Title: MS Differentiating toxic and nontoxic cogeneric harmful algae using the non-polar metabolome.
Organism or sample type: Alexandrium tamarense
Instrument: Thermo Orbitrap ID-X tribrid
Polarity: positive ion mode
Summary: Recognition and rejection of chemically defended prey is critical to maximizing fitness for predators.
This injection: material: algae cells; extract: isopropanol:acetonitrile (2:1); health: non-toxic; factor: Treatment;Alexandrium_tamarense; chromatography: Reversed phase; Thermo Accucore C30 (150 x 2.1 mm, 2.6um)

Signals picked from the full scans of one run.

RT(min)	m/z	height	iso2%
7.38	1587.231	3.4e5	53
7.38	809.606	2.9e5	-
7.38	819.648	2.8e5	-
7.40	968.760	6.9e5	-
7.40	1537.172	6.3e5	22
7.40	978.755	4.2e5	-
7.40	861.637	3.9e5	-
7.41	868.739	2.4e6	19
7.41	479.392	1.5e6	-
7.41	1718.352	7.3e5	61
7.41	862.750	4.6e5	-
7.41	780.629	3.1e5	-
7.42	1042.786	9.8e5	25
7.42	911.653	8.8e5	23
7.42	1644.124	8.2e5	64
7.42	1768.368	6.8e5	91
7.42	1713.397	5.4e5	76
7.42	932.771	5.4e5	-
7.42	896.770	4.6e5	-
7.42	963.666	3.8e5	-
7.42	661.556	2.9e5	-
7.43	867.718	1.2e6	-
7.43	946.786	8.0e5	-
7.43	1431.137	4.0e5	46
7.44	1377.383	1.4e6	102
7.44	1763.413	9.5e5	71
7.44	852.708	9.0e5	-
7.44	1813.428	8.8e5	89
7.44	1818.383	7.4e5	59
7.44	928.739	6.8e5	-
7.44	1217.387	4.8e5	72
7.44	1788.416	4.7e5	-
7.44	1391.399	4.3e5	101
7.44	1420.451	3.2e5	-
7.44	1864.447	3.2e5	-
7.44	1468.061	2.8e5	-
7.44	545.457	2.6e5	-
7.45	984.802	1.8e6	28
7.45	1487.200	1.4e6	45
7.45	998.817	1.1e6	23
7.45	971.710	5.5e5	-
7.45	827.696	5.4e5	-
7.45	972.802	4.6e5	-
7.45	1551.014	4.3e5	-
7.45	1216.387	3.5e5	-
7.45	776.677	3.4e5	-
7.45	1594.979	3.1e5	-
7.45	1793.372	3.0e5	-
7.45	983.789	2.7e5	-
7.46	919.679	1.6e6	15
7.46	902.723	1.3e6	20
7.46	1572.997	7.5e5	32
7.46	958.786	6.5e5	-
7.46	826.692	6.0e5	-
7.46	1036.833	3.9e5	-
7.46	996.801	3.6e5	-
7.46	1494.077	3.0e5	-
7.46	1050.849	2.7e5	-
7.47	961.668	5.0e5	-
7.47	893.663	4.9e5	-
7.47	173.448	4.8e5	-
7.48	1544.093	2.3e6	56
7.48	1018.786	1.4e6	17
7.48	1449.173	1.1e6	47
7.48	972.713	4.4e5	-
7.48	1562.184	4.0e5	55
7.48	1518.077	2.9e5	62
7.48	1593.976	2.8e5	-
7.48	902.652	2.7e5	-
7.48	1550.010	2.6e5	-
7.49	815.547	1.1e6	14
7.49	1068.801	1.0e6	44
7.49	1013.836	1.0e6	-
7.49	1571.993	7.5e5	-
7.49	1409.939	7.2e5	32
7.49	1570.108	7.0e5	59
7.49	738.661	5.0e5	-
7.49	885.774	3.8e5	-
7.49	1445.153	3.5e5	57
7.49	997.725	2.0e6	25
7.49	947.710	1.7e6	22
7.49	1062.849	9.5e5	30
7.49	1012.833	9.5e5	-
7.49	970.786	7.2e5	-
7.49	1026.849	6.5e5	-
7.49	1430.999	6.4e5	47
7.49	1431.921	3.1e5	54
7.50	1076.864	5.9e5	-
7.50	869.730	3.9e5	-
7.50	940.797	3.3e5	-
7.51	717.561	9.7e5	15
7.51	764.677	5.5e5	-
7.52	894.755	2.1e6	27
7.52	1591.175	9.2e5	56
7.52	836.749	4.1e5	-
7.53	878.723	1.5e6	17
7.53	897.695	8.4e5	-
7.53	962.817	8.0e5	-
7.53	887.653	5.5e5	-
7.53	908.771	3.3e5	-
